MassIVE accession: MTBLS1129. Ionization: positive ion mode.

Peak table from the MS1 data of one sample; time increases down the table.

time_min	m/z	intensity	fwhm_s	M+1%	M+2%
3.44	805.588	8.9e3	2	-	-
3.44	805.785	7.3e3	2	-	-
3.44	185.022	5.3e3	29	-	-
3.44	805.986	4.3e3	3	-	-
3.44	873.940	3.0e3	2	90	-
3.44	804.984	4.4e3	2	-	-
3.45	282.903	3.5e3	12	-	-
3.45	723.411	3.2e3	2	-	-
3.46	615.903	5.6e3	2	-	-
3.46	782.571	2.8e3	3	-	-
3.46	615.699	5.7e3	3	-	-
3.46	769.374	3.6e3	1	-	-
3.46	616.098	3.4e3	3	-	-
3.46	721.176	2.7e3	2	-	-
3.46	769.623	2.7e3	2	-	-
3.47	904.577	1.0e4	3	-	-
3.47	904.746	6.4e3	3	-	-
3.47	835.306	8.3e3	2	-	-
3.47	592.370	6.9e3	2	-	-
3.47	837.911	3.5e3	3	-	-
3.47	907.572	2.7e3	2	-	-
3.48	834.999	2.3e4	2	-	-
3.48	723.731	2.0e4	2	-	-
3.48	835.152	1.6e4	3	-	-
3.48	724.001	1.1e4	4	-	-
3.48	574.358	1.0e4	3	36	-
3.48	678.625	8.6e3	3	-	-
3.48	724.133	5.2e3	3	-	-
3.48	724.856	5.1e3	2	-	-
3.48	869.626	4.0e3	2	-	-
3.48	573.278	3.9e3	2	62	-
3.48	592.251	2.9e3	2	-	-
3.48	869.423	2.9e3	2	-	-
3.48	784.585	2.8e3	8	-	-
3.48	775.426	2.2e4	3	-	-
3.48	723.866	1.7e4	4	-	-
3.48	772.442	1.7e4	3	-	-
3.48	311.175	1.1e4	3	23	-
3.48	904.831	5.8e3	3	-	-
3.48	229.139	5.5e3	2	-	-
3.48	835.463	3.4e3	2	-	-
3.48	869.822	3.2e3	2	-	-
3.48	680.803	3.2e3	2	-	-
3.49	732.449	1.6e4	2	32	-
3.49	304.248	1.0e4	2	-	-
3.49	710.363	4.4e3	8	-	-
3.49	816.760	2.9e3	5	-	-
3.49	359.104	4.4e3	2	-	-
3.50	331.209	7.7e3	4	-	-
3.50	653.574	3.0e3	3	-	-
3.51	646.671	4.0e3	2	-	-
3.52	280.096	6.0e3	1	-	-
3.52	257.975	6.0e3	3	-	-
3.52	98.983	4.1e3	2	-	-
3.52	718.436	3.5e3	2	-	-
3.52	572.339	3.2e3	2	-	-
3.52	770.432	2.8e3	2	-	-
3.53	690.551	5.2e3	5	-	-
3.53	675.541	3.4e3	3	-	-
3.53	835.450	3.4e3	2	-	-
3.53	590.356	3.1e3	3	-	-
3.53	690.046	1.6e4	3	63	-
3.53	690.211	1.3e4	3	-	-
3.53	827.853	1.1e4	3	-	-
3.53	827.651	9.0e3	2	-	-
3.53	689.714	6.3e3	3	44	-
3.53	828.452	4.0e3	5	-	-
3.54	828.055	8.5e3	5	-	-
3.54	827.449	4.3e3	5	-	-
3.54	675.710	2.6e3	2	-	-
3.54	193.131	3.2e3	2	-	-
3.55	282.907	3.0e3	4	-	-
3.55	621.392	2.7e3	2	-	-
3.55	725.076	2.6e3	4	-	-
3.55	712.052	4.7e3	2	39	-
3.56	712.715	2.9e3	2	-	-
3.56	678.369	2.6e3	1	-	-
3.56	231.907	5.3e3	36	-	-
3.56	648.767	5.1e3	2	56	-
3.56	678.572	3.7e3	2	-	-
3.56	816.402	3.5e3	1	-	-
3.56	678.773	3.3e3	3	-	-
3.56	648.304	3.2e3	2	-	-
3.56	848.212	2.9e3	2	-	-
3.56	629.796	2.6e3	2	-	-
3.57	816.603	3.1e3	3	-	-
3.57	779.733	3.2e3	2	85	-
3.57	61.007	3.2e3	55	-	-
3.58	786.599	3.6e3	13	-	-
3.60	665.419	2.8e3	1	-	-
3.60	725.846	9.8e3	2	80	-
3.60	733.829	9.6e3	2	74	-
3.60	717.863	6.5e3	2	77	-
3.60	489.556	5.4e3	2	75	-
3.60	736.843	5.4e3	2	70	-
3.60	471.579	5.3e3	2	71	-
3.60	970.427	4.7e3	2	115	-
3.60	647.618	3.2e3	2	-	-
3.61	998.501	6.7e3	3	-	-
3.61	998.294	5.1e3	3	-	-
